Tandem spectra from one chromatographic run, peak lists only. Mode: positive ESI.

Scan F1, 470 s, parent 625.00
peak_mz,Relative intensity
289.1154,100
295.1320,62
265.1080,59
597.3249,58
215.0924,50
207.0661,39
597.2549,37
567.2754,37
453.1168,35
609.1594,28

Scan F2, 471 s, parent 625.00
peak_mz,Relative intensity
289.1156,100
597.3243,85
295.1324,61
265.1077,57
215.0922,51
597.2538,45
609.1586,44
207.0658,42
329.1366,40
279.0946,36

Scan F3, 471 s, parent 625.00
peak_mz,Relative intensity
329.1366,100
597.3246,99
289.1153,95
609.1583,71
265.1080,64
295.1324,62
597.2534,54
207.0658,49
215.0922,48
399.1992,41

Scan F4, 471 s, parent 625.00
peak_mz,Relative intensity
329.1368,100
609.1586,55
597.3260,48
289.1153,46
399.1999,35
597.2534,31
295.1326,30
265.1079,29
207.0654,28
155.0858,25

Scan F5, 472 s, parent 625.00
peak_mz,Relative intensity
329.1363,100
609.1579,46
399.1989,39
289.1150,26
155.0858,24
597.2540,22
597.3230,20
207.0658,19
330.1399,18
265.1074,17

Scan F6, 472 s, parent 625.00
peak_mz,Relative intensity
329.1363,100
399.1989,60
609.1580,46
155.0857,23
330.1396,18
159.0438,17
207.0657,17
289.1154,17
597.2547,17
129.0694,15

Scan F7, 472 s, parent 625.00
peak_mz,Relative intensity
399.1992,100
329.1363,89
609.1580,47
155.0856,20
400.2029,19
409.1841,17
330.1396,16
207.0652,16
289.1153,14
610.1623,14

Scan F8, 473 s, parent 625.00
peak_mz,Relative intensity
399.1995,100
329.1366,47
409.1837,37
609.1584,37
400.2032,19
207.0656,13
610.1617,11
155.0857,10
323.1480,10
327.1416,10

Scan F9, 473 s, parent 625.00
peak_mz,Relative intensity
399.1990,100
409.1834,92
609.1583,40
329.1364,27
410.1866,18
400.2027,18
207.0657,13
610.1613,12
323.1475,11
327.1418,10

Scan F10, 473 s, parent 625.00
peak_mz,Relative intensity
409.1836,100
399.1993,43
609.1580,24
410.1869,21
203.1069,9
400.2029,8
207.0656,8
329.1364,7
563.3763,7
610.1614,7

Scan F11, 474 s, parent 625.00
peak_mz,Relative intensity
409.1839,100
410.1871,21
399.1994,18
609.1584,17
203.1072,10
263.1283,6
563.3762,5
207.0658,5
610.1617,5
175.1120,5

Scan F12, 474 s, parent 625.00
peak_mz,Relative intensity
409.1837,100
410.1871,23
609.1580,13
203.1070,10
399.1993,8
263.1286,6
563.3760,6
175.1119,5
207.0656,4
409.3881,4

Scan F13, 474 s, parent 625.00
peak_mz,Relative intensity
409.1840,100
410.1867,23
609.1584,12
203.1072,10
263.1285,6
563.3768,6
175.1125,5
409.3883,4
207.0656,4
210.0868,4

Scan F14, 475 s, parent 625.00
peak_mz,Relative intensity
409.1835,100
410.1868,21
609.1580,12
203.1070,10
563.3762,9
263.1284,6
175.1119,4
207.0659,4
409.3878,4
569.1984,4

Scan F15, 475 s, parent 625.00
peak_mz,Relative intensity
409.1839,100
410.1871,20
609.1585,15
563.3767,14
203.1070,9
263.1287,6
207.0661,5
569.1997,5
610.1617,4
175.1124,4

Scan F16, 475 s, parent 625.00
peak_mz,Relative intensity
409.1837,100
410.1873,21
563.3773,20
609.1588,18
203.1071,9
207.0659,7
569.2005,6
564.3806,6
263.1285,6
610.1622,5

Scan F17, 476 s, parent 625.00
peak_mz,Relative intensity
409.1840,100
410.1872,21
563.3773,18
203.1074,11
609.1588,9
263.1283,6
175.1123,6
242.1546,5
564.3809,5
207.0662,4

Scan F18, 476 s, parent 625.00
peak_mz,Relative intensity
409.1841,100
410.1869,25
563.3768,15
203.1071,12
175.1122,6
263.1280,6
242.1545,6
609.1583,5
409.3884,4
564.3797,4

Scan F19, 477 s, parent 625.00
peak_mz,Relative intensity
409.1833,100
410.1886,18
563.3769,12
203.1071,11
263.1282,6
175.1124,6
242.1545,5
210.0867,4
564.3802,3
235.1340,3

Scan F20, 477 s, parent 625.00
peak_mz,Relative intensity
409.1835,100
410.1884,19
563.3770,11
203.1072,9
263.1284,5
175.1125,5
242.1548,4
411.1920,3

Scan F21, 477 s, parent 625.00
peak_mz,Relative intensity
409.1842,100
410.1870,23
563.3768,17
411.1969,16
203.1073,12
263.1282,7
175.1123,6
489.3039,5
564.3798,5
242.1542,4

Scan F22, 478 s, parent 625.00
peak_mz,Relative intensity
409.1838,100
411.1984,57
563.3767,24
410.1871,22
412.2021,12
203.1071,11
601.1315,9
489.3029,8
564.3799,7
263.1285,6

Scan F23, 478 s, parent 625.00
peak_mz,Relative intensity
411.1995,100
409.1839,45
412.2031,22
563.3774,19
601.1325,12
410.1870,8
205.1227,8
265.1445,7
489.3038,6
207.0658,6

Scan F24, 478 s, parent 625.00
peak_mz,Relative intensity
411.1994,100
412.2038,18
409.1840,16
563.3770,14
601.1320,14
205.1228,12
265.1440,9
177.1277,8
207.0660,7
149.0238,6

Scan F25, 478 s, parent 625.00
peak_mz,Relative intensity
411.1996,100
412.2024,19
601.1315,11
205.1226,9
563.3768,8
265.1441,7
177.1276,6
207.0658,5
409.1839,5
149.0239,4

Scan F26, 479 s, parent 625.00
peak_mz,Relative intensity
411.1990,100
412.2031,20
601.1317,10
205.1229,8
265.1441,6
177.1276,5
563.3771,5
207.0659,4
149.0238,4
602.1354,3

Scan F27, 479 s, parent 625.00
peak_mz,Relative intensity
411.1997,100
412.2028,19
601.1317,10
205.1227,7
265.1438,5
177.1276,5
207.0658,4
563.3770,4
149.0237,4
602.1354,3

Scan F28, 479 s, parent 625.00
peak_mz,Relative intensity
411.1992,100
412.2027,18
601.1314,11
205.1227,6
265.1439,5
207.0657,4
177.1276,4
409.1837,4
149.0236,4
563.3765,4

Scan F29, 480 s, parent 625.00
peak_mz,Relative intensity
411.1995,100
412.2029,17
601.1319,12
409.1837,8
205.1228,6
437.1938,5
207.0657,5
265.1439,5
177.1275,4
563.3765,4

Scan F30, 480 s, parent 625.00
peak_mz,Relative intensity
411.1987,100
412.2039,18
409.1838,17
601.1317,13
437.1940,10
205.1227,6
207.0658,5
265.1440,5
563.3771,5
177.1276,5

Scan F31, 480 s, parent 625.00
peak_mz,Relative intensity
411.1992,100
409.1840,24
412.2022,16
437.1945,11
601.1320,9
205.1229,7
265.1440,6
177.1275,5
119.0862,5
410.1873,5

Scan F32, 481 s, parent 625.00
peak_mz,Relative intensity
411.1988,100
409.1836,22
412.2035,19
437.1939,8
205.1228,7
265.1444,6
177.1277,6
601.1315,5
410.1873,4
563.3770,4

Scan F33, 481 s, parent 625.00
peak_mz,Relative intensity
411.1992,100
412.2032,18
409.1836,17
205.1228,7
177.1275,6
265.1438,6
437.1945,4
399.1989,3
413.2071,3
410.1875,3

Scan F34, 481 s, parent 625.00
peak_mz,Relative intensity
411.1990,100
412.2036,19
409.1835,10
205.1226,8
177.1277,6
265.1438,6
399.1989,3
413.2079,3

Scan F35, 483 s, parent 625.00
peak_mz,Relative intensity
411.1993,100
412.2023,20
268.2642,15
399.1995,9
205.1229,6
177.1276,5
265.1442,4

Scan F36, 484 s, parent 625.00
peak_mz,Relative intensity
411.1994,100
268.2643,25
399.1996,17
412.2032,16
473.3020,11
451.3207,8
205.1229,6
177.1275,5
269.2673,4
265.1445,4

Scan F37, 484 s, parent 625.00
peak_mz,Relative intensity
268.2639,100
411.2000,71
473.3021,24
451.3203,21
399.1995,17
412.2028,16
269.2672,16
206.0464,9
205.1228,7
177.1277,7

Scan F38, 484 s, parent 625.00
peak_mz,Relative intensity
268.2644,100
411.1997,47
269.2682,18
473.3017,16
451.3202,15
412.2021,8
206.0461,6
399.1992,5
205.1227,5
177.1274,4

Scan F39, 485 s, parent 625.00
peak_mz,Relative intensity
268.2640,100
411.1992,44
269.2678,15
473.3023,12
451.3206,12
412.2026,8
205.1228,5
177.1277,5
206.0464,4
265.1440,3

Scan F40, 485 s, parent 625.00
peak_mz,Relative intensity
268.2641,100
411.1990,60
269.2669,18
412.2030,11
473.3020,9
451.3204,8
205.1227,6
177.1278,5
265.1443,4
206.0465,3

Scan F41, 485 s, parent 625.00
peak_mz,Relative intensity
268.2643,100
411.1993,100
412.2036,18
269.2682,18
473.3021,8
205.1230,8
177.1277,7
451.3203,7
265.1442,5

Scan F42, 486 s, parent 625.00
peak_mz,Relative intensity
411.1995,100
268.2643,30
412.2036,16
205.1231,6
269.2677,6
177.1278,5
473.3021,4
265.1441,4
451.3206,3

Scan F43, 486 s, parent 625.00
peak_mz,Relative intensity
411.1997,100
412.2021,17
268.2643,15
205.1231,5
177.1275,4
265.1443,4
409.1840,3

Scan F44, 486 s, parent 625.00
peak_mz,Relative intensity
411.2000,100
412.2029,23
268.2638,13
409.1843,9
205.1226,6
265.1443,5
177.1272,5
411.4048,4
191.1071,3
413.2053,3

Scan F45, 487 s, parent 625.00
peak_mz,Relative intensity
411.2000,100
412.2035,20
409.1844,14
268.2641,7
191.1069,5
423.2001,4
265.1444,4
411.4052,4
205.1233,4
413.2047,3

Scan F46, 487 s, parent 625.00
peak_mz,Relative intensity
411.1997,100
409.1844,22
412.2034,20
191.1070,5
268.2638,5
423.2001,5
410.1868,4
265.1078,4
265.1453,4
561.3632,3

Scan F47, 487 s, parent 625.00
peak_mz,Relative intensity
411.2005,100
409.1851,30
412.2037,20
84.9602,13
265.1076,6
410.1888,6
279.0947,5
191.1067,5
201.0481,5
423.2017,5

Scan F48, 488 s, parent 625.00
peak_mz,Relative intensity
411.1994,100
409.1840,31
412.2027,19
265.1080,7
410.1873,6
201.0483,6
279.0948,5
561.3611,5
205.1230,5
207.0662,5

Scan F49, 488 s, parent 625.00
peak_mz,Relative intensity
411.1992,100
412.2027,20
409.1837,20
205.1224,6
177.1275,5
265.1081,5
401.1732,5
265.1441,5
410.1872,4
395.2373,4

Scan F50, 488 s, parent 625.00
peak_mz,Relative intensity
411.1998,100
412.2035,21
409.1841,13
205.1228,7
177.1272,6
265.1442,5
401.1733,4
411.4049,4
413.2052,3

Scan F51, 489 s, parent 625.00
peak_mz,Relative intensity
411.1997,100
412.2029,21
409.1837,11
205.1228,7
177.1273,6
265.1441,5
411.4046,4
413.2049,3
401.1734,3

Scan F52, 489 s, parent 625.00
peak_mz,Relative intensity
411.1997,100
412.2027,22
409.1843,10
399.1993,9
327.1424,6
205.1230,6
177.1272,5
411.4045,4
265.1443,4
191.1072,4

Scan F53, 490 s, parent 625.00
peak_mz,Relative intensity
411.1996,100
412.2030,21
399.1994,13
409.1839,9
327.1420,9
205.1225,4
191.1069,4
411.4046,4
423.2002,4
413.2052,4

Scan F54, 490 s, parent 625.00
peak_mz,Relative intensity
411.1999,100
412.2031,21
399.1997,17
327.1424,12
409.1848,9
191.1070,5
423.1999,4
163.1122,4
411.4051,4
413.2063,3

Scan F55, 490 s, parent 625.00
peak_mz,Relative intensity
411.1993,100
412.2029,20
399.1994,16
327.1422,12
409.1838,8
423.2001,5
191.1069,5
163.1121,4
411.4046,4
413.2052,3

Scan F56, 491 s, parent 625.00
peak_mz,Relative intensity
411.1988,100
412.2021,20
399.1989,13
327.1421,10
409.1836,9
423.1996,7
191.1067,5
597.2538,5
163.1118,5
455.1933,4

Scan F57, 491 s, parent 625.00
peak_mz,Relative intensity
411.1995,100
412.2031,20
409.1848,10
399.1997,9
423.1996,9
455.1938,7
327.1429,7
597.2545,6
163.1121,5
191.1070,5

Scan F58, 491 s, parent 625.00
peak_mz,Relative intensity
411.1991,100
412.2024,20
409.1834,13
423.1986,11
455.1933,9
401.1728,9
597.2538,7
163.1120,6
399.1979,5
191.1070,5

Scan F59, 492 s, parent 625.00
peak_mz,Relative intensity
411.1989,100
412.2023,20
401.1725,16
409.1835,14
423.1996,13
455.1932,9
163.1121,6
597.2540,6
84.9602,5
201.0467,4

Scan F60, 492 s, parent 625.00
peak_mz,Relative intensity
411.2007,100
401.1746,22
412.2041,19
423.2014,13
409.1861,13
84.9600,12
163.1128,6
91.0544,5
279.0954,5
402.1772,5

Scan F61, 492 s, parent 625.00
peak_mz,Relative intensity
411.1992,100
401.1729,22
412.2025,19
423.2000,10
409.1840,10
163.1120,6
402.1761,5
279.0934,4
191.1070,4
84.9603,4

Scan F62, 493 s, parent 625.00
peak_mz,Relative intensity
411.1993,100
412.2025,20
401.1727,19
409.1839,9
423.2000,7
163.1121,7
304.3008,6
91.0545,6
402.1761,4
84.9602,4

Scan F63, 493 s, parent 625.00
peak_mz,Relative intensity
411.1992,100
412.2031,20
401.1725,14
304.3001,11
91.0545,8
409.1845,7
163.1122,6
212.2378,6
423.2000,5
437.1948,4

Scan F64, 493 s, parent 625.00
peak_mz,Relative intensity
411.1996,100
412.2034,20
304.3008,14
401.1733,10
91.0547,9
212.2381,7
437.1951,7
409.1842,6
163.1119,6
191.1070,4

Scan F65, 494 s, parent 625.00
peak_mz,Relative intensity
411.1992,100
412.2026,20
304.3003,13
91.0546,9
437.1939,8
401.1725,7
212.2380,7
339.1796,6
163.1119,6
409.1852,5

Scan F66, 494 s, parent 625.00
peak_mz,Relative intensity
411.1999,100
412.2034,20
339.1797,13
401.1733,7
437.1946,6
163.1124,6
191.1073,5
304.3004,5
91.0546,5
409.1841,4

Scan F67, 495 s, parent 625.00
peak_mz,Relative intensity
411.1996,100
412.2027,19
339.1791,16
401.1729,7
163.1120,5
191.1068,5
437.1946,5
409.1842,4
423.1990,4
91.0548,4

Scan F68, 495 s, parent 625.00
peak_mz,Relative intensity
411.1992,100
412.2026,20
339.1786,16
163.1116,6
409.1824,5
423.1995,5
401.1722,5
191.1066,5
279.0948,5
201.0466,4

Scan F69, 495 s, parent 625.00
peak_mz,Relative intensity
411.1996,100
412.2033,20
339.1794,14
409.1838,6
163.1121,6
191.1070,5
423.2001,5
337.1059,5
84.9599,4
279.0942,4

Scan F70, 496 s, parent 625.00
peak_mz,Relative intensity
411.1996,100
412.2034,20
401.1730,12
163.1123,7
339.1791,6
279.0948,4
84.9597,4
191.1072,4
201.0471,4
409.1855,4

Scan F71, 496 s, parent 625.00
peak_mz,Relative intensity
411.1997,100
401.1731,21
412.2033,19
339.1788,10
163.1119,7
279.0939,6
201.0466,5
402.1767,5
84.9604,5
191.1068,4

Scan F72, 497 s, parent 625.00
peak_mz,Relative intensity
411.1996,100
401.1730,31
412.2029,19
339.1788,19
279.0945,8
497.2359,8
201.0479,8
402.1763,7
84.9604,7
163.1122,6

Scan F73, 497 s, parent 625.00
peak_mz,Relative intensity
411.2001,100
401.1731,39
339.1787,33
497.2375,20
412.2035,19
210.0871,10
84.9597,10
402.1752,9
279.0947,9
201.0465,9

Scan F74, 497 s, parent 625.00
peak_mz,Relative intensity
411.2001,100
339.1788,39
497.2366,35
401.1729,34
412.2036,20
210.0869,18
279.0943,15
201.0471,14
84.9598,13
498.2406,8

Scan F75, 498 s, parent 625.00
peak_mz,Relative intensity
411.2000,100
497.2368,43
339.1792,29
210.0869,23
412.2041,21
401.1741,17
84.9602,12
279.0941,12
201.0473,11
498.2415,10

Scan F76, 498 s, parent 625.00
peak_mz,Relative intensity
411.1991,100
497.2362,39
210.0867,20
412.2029,20
339.1790,17
279.0948,10
485.2515,10
498.2403,10
201.0467,9
84.9596,9

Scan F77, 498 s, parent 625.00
peak_mz,Relative intensity
411.1996,100
497.2361,36
412.2032,20
210.0869,18
339.1785,12
485.2500,9
315.1567,9
498.2405,9
423.1990,9
439.2671,8

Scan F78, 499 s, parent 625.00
peak_mz,Relative intensity
411.1997,100
497.2368,39
412.2029,19
210.0865,18
315.1579,11
423.1996,11
498.2409,10
201.0470,8
84.9601,8
485.2517,8

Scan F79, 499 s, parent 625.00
peak_mz,Relative intensity
411.1994,100
497.2363,48
210.0870,22
412.2027,20
423.2001,14
498.2414,12
315.1579,12
279.0934,10
201.0475,10
265.1079,10

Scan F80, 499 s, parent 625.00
peak_mz,Relative intensity
411.1998,100
497.2368,62
210.0871,29
412.2029,21
423.1995,17
498.2405,14
265.1074,14
84.9604,14
279.0940,14
201.0474,13

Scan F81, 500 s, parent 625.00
peak_mz,Relative intensity
411.1998,100
497.2366,90
210.0868,44
279.0937,22
201.0477,21
265.1081,21
423.2001,21
498.2404,20
84.9603,19
412.2040,19

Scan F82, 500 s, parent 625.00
peak_mz,Relative intensity
497.2370,100
411.2004,79
210.0866,43
265.1081,28
498.2421,23
279.0939,22
201.0465,20
84.9602,20
207.0664,18
439.2655,17

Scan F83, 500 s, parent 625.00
peak_mz,Relative intensity
497.2365,100
411.2002,53
210.0866,45
265.1084,32
498.2403,24
201.0470,20
279.0941,20
84.9603,18
439.2667,17
207.0662,17

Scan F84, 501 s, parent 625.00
peak_mz,Relative intensity
497.2365,100
210.0868,48
411.2007,34
265.1082,30
498.2407,26
279.0941,16
471.1679,16
201.0474,15
207.0659,15
84.9601,14

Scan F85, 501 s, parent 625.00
peak_mz,Relative intensity
497.2362,100
210.0868,46
498.2401,25
411.2001,23
265.1072,22
529.2756,14
471.1668,13
110.0345,13
351.1812,12
201.0478,12

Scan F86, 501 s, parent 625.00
peak_mz,Relative intensity
497.2363,100
210.0867,45
498.2403,24
265.1080,21
411.1996,19
529.2762,15
279.0945,13
327.1659,11
559.2216,11
439.2660,11

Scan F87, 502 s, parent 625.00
peak_mz,Relative intensity
497.2359,100
210.0864,42
498.2406,24
411.1997,19
265.1079,19
327.1668,18
311.1351,18
529.2767,17
439.2670,15
351.1813,14

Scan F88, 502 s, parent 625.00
peak_mz,Relative intensity
497.2364,100
311.1281,76
305.1100,59
210.0867,38
265.1078,36
599.2634,35
279.0938,33
201.0469,33
439.2667,27
401.2864,24

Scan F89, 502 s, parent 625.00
peak_mz,Relative intensity
311.1273,100
305.1102,76
599.2643,56
497.2365,43
201.0471,41
265.1079,39
279.0936,38
401.2873,33
593.2478,31
483.2936,31

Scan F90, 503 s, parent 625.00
peak_mz,Relative intensity
311.1273,100
305.1100,69
599.2641,60
279.0940,40
201.0470,38
265.1076,36
593.2474,31
223.1088,28
497.2364,25
207.0659,21

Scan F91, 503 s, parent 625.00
peak_mz,Relative intensity
311.1274,100
305.1101,71
599.2641,64
279.0941,38
265.1086,37
201.0473,36
593.2480,35
223.1086,24
207.0663,23
136.9219,18

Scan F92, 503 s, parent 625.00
peak_mz,Relative intensity
311.1273,100
305.1103,69
599.2647,60
201.0471,35
265.1082,35
279.0945,35
593.2485,32
412.3223,22
207.0663,22
256.1705,20

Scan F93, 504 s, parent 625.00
peak_mz,Relative intensity
311.1273,100
305.1102,75
599.2647,66
279.0944,38
593.2475,36
265.1082,35
201.0469,35
412.3218,30
207.0659,29
256.1708,25

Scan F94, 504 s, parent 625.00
peak_mz,Relative intensity
311.1269,100
305.1099,70
599.2640,61
429.1892,51
173.0594,43
201.0466,39
279.0944,37
265.1089,35
207.0658,33
593.2469,33

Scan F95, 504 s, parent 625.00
peak_mz,Relative intensity
311.1272,100
429.1888,87
305.1101,72
173.0602,69
599.2640,61
207.0659,39
279.0943,38
201.0473,35
265.1094,35
105.0339,33

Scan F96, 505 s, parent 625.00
peak_mz,Relative intensity
429.1888,100
311.1271,86
173.0598,79
305.1099,59
599.2642,52
207.0657,37
105.0337,35
265.1093,31
279.0940,30
201.0468,29

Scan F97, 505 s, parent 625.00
peak_mz,Relative intensity
429.1891,100
311.1272,75
173.0601,73
305.1101,53
599.2640,46
207.0658,35
105.0338,32
265.1094,29
201.0470,29
279.0939,28

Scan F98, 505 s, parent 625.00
peak_mz,Relative intensity
429.1886,100
311.1271,87
173.0596,72
305.1098,61
599.2633,52
207.0656,43
201.0466,32
265.1094,32
279.0939,31
105.0338,30

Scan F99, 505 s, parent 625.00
peak_mz,Relative intensity
311.1272,100
429.1889,78
305.1102,69
599.2647,60
173.0596,53
207.0661,46
497.2364,39
279.0942,35
201.0469,35
619.1815,31

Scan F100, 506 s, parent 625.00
peak_mz,Relative intensity
311.1278,100
305.1105,66
599.2649,60
429.1892,49
497.2371,46
207.0662,38
279.0943,36
201.0468,33
173.0599,32
593.2484,31

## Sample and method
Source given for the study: cover crops
Method: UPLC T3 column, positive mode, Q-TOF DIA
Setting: hydroponic
Material: root exudate
Study: CoverCrop RootExudates LCMS/MS DIA
Repository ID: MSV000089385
